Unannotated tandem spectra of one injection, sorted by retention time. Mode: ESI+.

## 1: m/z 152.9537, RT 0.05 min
- Tall (over 20%): 116.933 134.942 152.953
- Medium (5 to 20%): 133.981 136.943
- Short (up to 5%): 135.940

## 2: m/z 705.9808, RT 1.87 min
- Tall (over 20%): 602.020 644.010 705.979
- Medium (5 to 20%): 603.025 622.022 645.012 677.980
- Short (up to 5%): 646.013 685.975

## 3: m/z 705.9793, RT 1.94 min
- Tall (over 20%): 602.019 644.008 705.981
- Medium (5 to 20%): 582.015 622.024 645.017 685.968
- Short (up to 5%): 601.972

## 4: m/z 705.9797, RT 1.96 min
- Tall (over 20%): 602.018 644.011 705.979
- Medium (5 to 20%): 622.032 643.938 645.019 685.977
- Short (up to 5%): 603.024 646.016

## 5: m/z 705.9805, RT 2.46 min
- Tall (over 20%): 602.022 644.011 705.982
- Medium (5 to 20%): 603.025 622.028 645.016 685.963

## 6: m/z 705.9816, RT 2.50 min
- Tall (over 20%): 644.011 705.980
- Medium (5 to 20%): 602.019 645.012 685.986
- Short (up to 5%): 622.034

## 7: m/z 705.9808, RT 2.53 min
- Tall (over 20%): 602.022 644.011 705.984
- Medium (5 to 20%): 582.014 645.010
- Short (up to 5%): 685.975

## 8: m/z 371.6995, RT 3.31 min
- Tall (over 20%): 86.098 110.072 136.076 156.078
- Medium (5 to 20%): 84.047 84.082 91.055 119.050 129.104 130.086 137.080 195.075 235.120 245.140 253.130
- Short (up to 5%): 185.164 199.183 217.118

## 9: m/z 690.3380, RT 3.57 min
- Tall (over 20%): 213.124
- Medium (5 to 20%): 214.126 329.117 347.128 424.190 442.205
- Short (up to 5%): 248.094 301.123 311.106 460.208

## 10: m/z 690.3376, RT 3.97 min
- Tall (over 20%): 213.124
- Medium (5 to 20%): 214.126 311.104 329.117 347.130 424.192
- Short (up to 5%): 330.121 442.205 478.226

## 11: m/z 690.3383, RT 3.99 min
- Tall (over 20%): 213.124
- Medium (5 to 20%): 214.127 301.123 311.108 329.117 347.127 424.190 442.201
- Short (up to 5%): 116.072 460.211

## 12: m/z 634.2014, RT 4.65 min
- Tall (over 20%): 536.235 537.238
- Medium (5 to 20%): 534.222 538.236 554.247
- Short (up to 5%): 120.082 518.226

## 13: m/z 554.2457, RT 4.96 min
- Tall (over 20%): 554.246
- Medium (5 to 20%): 86.101 120.081 126.057 136.075 161.062 484.195 511.305 536.246 537.238 551.326 551.365 552.398
- Short (up to 5%): 158.097 167.072 277.101 518.231 552.344

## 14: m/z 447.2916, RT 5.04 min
- Tall (over 20%): 447.293
- Short (up to 5%): 120.081 136.064 137.046 145.101 159.117 351.184 386.261 445.258

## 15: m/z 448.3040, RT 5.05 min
- Tall (over 20%): 448.306
- Short (up to 5%): 93.071 110.073 119.084 120.082 133.102 136.061 145.101 156.076 157.101 161.136 171.116 273.127 386.265 404.278 406.300 445.256 446.293

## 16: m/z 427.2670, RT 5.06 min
- Tall (over 20%): 427.265
- Medium (5 to 20%): 111.057 137.062 161.134 407.290 425.245 425.300
- Short (up to 5%): 119.088 130.066 133.064 135.082 145.031 371.217

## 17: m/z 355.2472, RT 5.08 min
- Tall (over 20%): 355.246
- Medium (5 to 20%): 105.071 145.103 159.119 353.234
- Short (up to 5%): 86.099 91.054 93.069 107.085 111.082 119.085 131.087 133.100 147.117 173.134 213.165 247.169 337.217

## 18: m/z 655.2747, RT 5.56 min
- Tall (over 20%): 655.277
- Short (up to 5%): 173.129 502.230 520.235 536.240 537.237 596.258 638.184 653.367

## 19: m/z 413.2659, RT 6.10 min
- Tall (over 20%): 413.265
- Medium (5 to 20%): 161.137 350.870 353.204 370.882 411.247
- Short (up to 5%): 145.106 159.118 352.873 368.881

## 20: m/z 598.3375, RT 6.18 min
- Tall (over 20%): 162.056 190.050 208.061 337.254 355.264 356.268 462.270 577.344
- Medium (5 to 20%): 163.057 209.062 338.257 463.273 513.286 531.299 547.297 575.293 578.344 595.348

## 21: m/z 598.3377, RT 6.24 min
- Tall (over 20%): 162.056 190.051 208.060 355.265 462.269 511.311 529.323 577.338
- Medium (5 to 20%): 163.059 191.054 209.061 337.253 356.264 513.290 530.321 547.331 575.331 595.309

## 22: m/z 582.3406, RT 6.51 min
- Tall (over 20%): 146.061 174.055 192.067 355.264
- Medium (5 to 20%): 147.065 175.060 193.071 245.153 356.267
- Short (up to 5%): 81.072 161.140 201.173 319.237 543.307 561.315

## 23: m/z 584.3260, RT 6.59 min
- Tall (over 20%): 146.060 192.067 355.264 497.295 498.295 515.307 516.306 533.316 534.315 543.306 561.313
- Medium (5 to 20%): 174.055 479.282 480.278 499.305 517.313 551.328 562.312

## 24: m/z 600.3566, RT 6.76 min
- Tall (over 20%): 577.343 578.348
- Medium (5 to 20%): 559.330 579.347 595.354
- Short (up to 5%): 560.333 596.356

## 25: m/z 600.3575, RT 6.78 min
- Tall (over 20%): 577.343 578.344
- Medium (5 to 20%): 559.332 560.337 575.322 579.353 595.355 596.358

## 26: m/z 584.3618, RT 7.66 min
- Tall (over 20%): 561.347 562.349
- Medium (5 to 20%): 279.232 543.335 544.333 563.350 579.357 580.358

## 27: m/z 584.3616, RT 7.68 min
- Tall (over 20%): 561.347 562.349 579.355
- Medium (5 to 20%): 279.231 543.335 563.349 580.361
- Short (up to 5%): 297.241

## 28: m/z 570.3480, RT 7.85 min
- Tall (over 20%): 547.332 548.336
- Medium (5 to 20%): 529.322 530.326 549.340 565.340 566.352

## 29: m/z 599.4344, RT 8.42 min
- Tall (over 20%): 319.194 337.205 338.208
- Medium (5 to 20%): 320.199 355.211
- Short (up to 5%): 339.213

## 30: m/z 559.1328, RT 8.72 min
- Tall (over 20%): 559.131
- Medium (5 to 20%): 223.062 225.061 281.055 287.006 299.063 357.068
- Short (up to 5%): 226.046 227.040 300.057 355.075 358.072

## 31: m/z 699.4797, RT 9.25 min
- Tall (over 20%): 699.477
- Medium (5 to 20%): 117.092

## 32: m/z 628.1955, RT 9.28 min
- Tall (over 20%): 223.064 285.012 299.061 355.071 356.071 359.029 371.102
- Medium (5 to 20%): 73.049 224.064 225.044 267.000 281.052 286.011 297.083 300.064 341.017 357.070 360.031

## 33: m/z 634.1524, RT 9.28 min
- Tall (over 20%): 357.068 358.068 634.153
- Medium (5 to 20%): 223.063 224.062 225.040 225.064 226.952 286.010 300.071 301.059 302.060 355.074 356.068 359.066 363.026 373.098 432.084

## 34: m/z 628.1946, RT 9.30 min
- Tall (over 20%): 223.064 225.045 285.009 299.062 355.070 356.071 357.067 359.029 371.103
- Medium (5 to 20%): 149.046 224.065 267.000 281.052 286.010 300.061 301.058 341.018 429.088

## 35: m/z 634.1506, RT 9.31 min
- Tall (over 20%): 357.068 358.071 634.154
- Medium (5 to 20%): 158.964 223.066 224.071 226.064 268.995 286.013 299.060 300.884 301.062 355.067 356.068 359.072 360.036

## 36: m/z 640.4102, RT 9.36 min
- Tall (over 20%): 640.411
- Medium (5 to 20%): 87.046 617.409 638.148

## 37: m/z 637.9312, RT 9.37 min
- Tall (over 20%): 87.045 203.131 226.951 283.269 617.399 634.156 635.150 636.141

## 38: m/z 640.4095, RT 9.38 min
- Tall (over 20%): 640.411
- Medium (5 to 20%): 87.043 617.409 617.912
- Short (up to 5%): 530.813

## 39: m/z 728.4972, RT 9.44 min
- Tall (over 20%): 728.500
- Medium (5 to 20%): 117.092 175.132

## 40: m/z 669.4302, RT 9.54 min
- Tall (over 20%): 669.431
- Medium (5 to 20%): 87.047
- Short (up to 5%): 203.129 646.427

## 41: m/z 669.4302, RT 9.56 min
- Tall (over 20%): 669.431
- Medium (5 to 20%): 87.045
- Short (up to 5%): 646.428

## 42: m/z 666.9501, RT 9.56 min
- Tall (over 20%): 87.046 203.131 646.426 646.937

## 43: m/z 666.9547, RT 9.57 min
- Tall (over 20%): 87.045 341.188 646.441 663.440

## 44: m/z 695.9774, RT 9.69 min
- Tall (over 20%): 87.046 203.131 675.950 676.443 692.468 694.470

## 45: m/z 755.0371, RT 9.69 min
- Tall (over 20%): 117.092

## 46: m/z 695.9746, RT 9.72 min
- Tall (over 20%): 87.046 226.950
- Medium (5 to 20%): 261.167 417.246 675.431

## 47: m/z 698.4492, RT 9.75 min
- Tall (over 20%): 698.452
- Medium (5 to 20%): 87.047
- Short (up to 5%): 226.950 649.409 675.451 675.948

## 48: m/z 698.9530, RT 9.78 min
- Tall (over 20%): 355.068 698.956
- Medium (5 to 20%): 87.046 223.065 225.042 281.053 285.007 299.059 341.023 359.030 371.096 429.091 445.117 675.445

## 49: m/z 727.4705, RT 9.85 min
- Tall (over 20%): 727.474
- Medium (5 to 20%): 87.046
- Short (up to 5%): 115.078 184.890 203.128 229.147 705.502 724.817 725.162 725.319 725.831

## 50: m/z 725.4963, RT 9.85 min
- Tall (over 20%): 87.047 145.086 203.127 261.166 725.505

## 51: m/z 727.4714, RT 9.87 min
- Tall (over 20%): 727.473
- Medium (5 to 20%): 87.045 725.155
- Short (up to 5%): 203.132 261.173 417.244 475.287 550.772 704.480 724.813 724.993 725.483 725.822

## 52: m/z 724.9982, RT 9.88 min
- Tall (over 20%): 87.046 203.128 704.473
- Medium (5 to 20%): 475.289 704.959

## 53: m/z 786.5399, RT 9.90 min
- Tall (over 20%): 786.544
- Medium (5 to 20%): 117.092 505.337
- Short (up to 5%): 175.132 186.125 233.173 447.293

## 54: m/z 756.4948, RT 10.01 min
- Tall (over 20%): 756.495
- Medium (5 to 20%): 87.045 203.127
- Short (up to 5%): 200.120 475.291 733.489

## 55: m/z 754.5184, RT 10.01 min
- Tall (over 20%): 87.045 751.511
- Medium (5 to 20%): 175.141 203.124 261.170

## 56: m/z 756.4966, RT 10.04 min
- Tall (over 20%): 756.495
- Medium (5 to 20%): 87.045 203.130
- Short (up to 5%): 88.048 145.087 261.169 533.340 733.496 733.999

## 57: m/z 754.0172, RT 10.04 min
- Tall (over 20%): 87.046 203.127 751.831
- Medium (5 to 20%): 145.090 261.172 733.986

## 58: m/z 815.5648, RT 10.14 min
- Tall (over 20%): 815.562
- Medium (5 to 20%): 117.092 157.105 621.425
- Short (up to 5%): 186.126 447.296 505.342 563.378 785.505

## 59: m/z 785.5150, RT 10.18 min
- Tall (over 20%): 785.516
- Medium (5 to 20%): 87.046 203.128
- Short (up to 5%): 200.120 341.195 399.243 762.515 763.025 783.188

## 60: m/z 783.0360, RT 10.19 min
- Tall (over 20%): 87.045 117.093 229.145 233.178 783.037

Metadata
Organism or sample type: Mus musculus
MS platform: maXis
Preparation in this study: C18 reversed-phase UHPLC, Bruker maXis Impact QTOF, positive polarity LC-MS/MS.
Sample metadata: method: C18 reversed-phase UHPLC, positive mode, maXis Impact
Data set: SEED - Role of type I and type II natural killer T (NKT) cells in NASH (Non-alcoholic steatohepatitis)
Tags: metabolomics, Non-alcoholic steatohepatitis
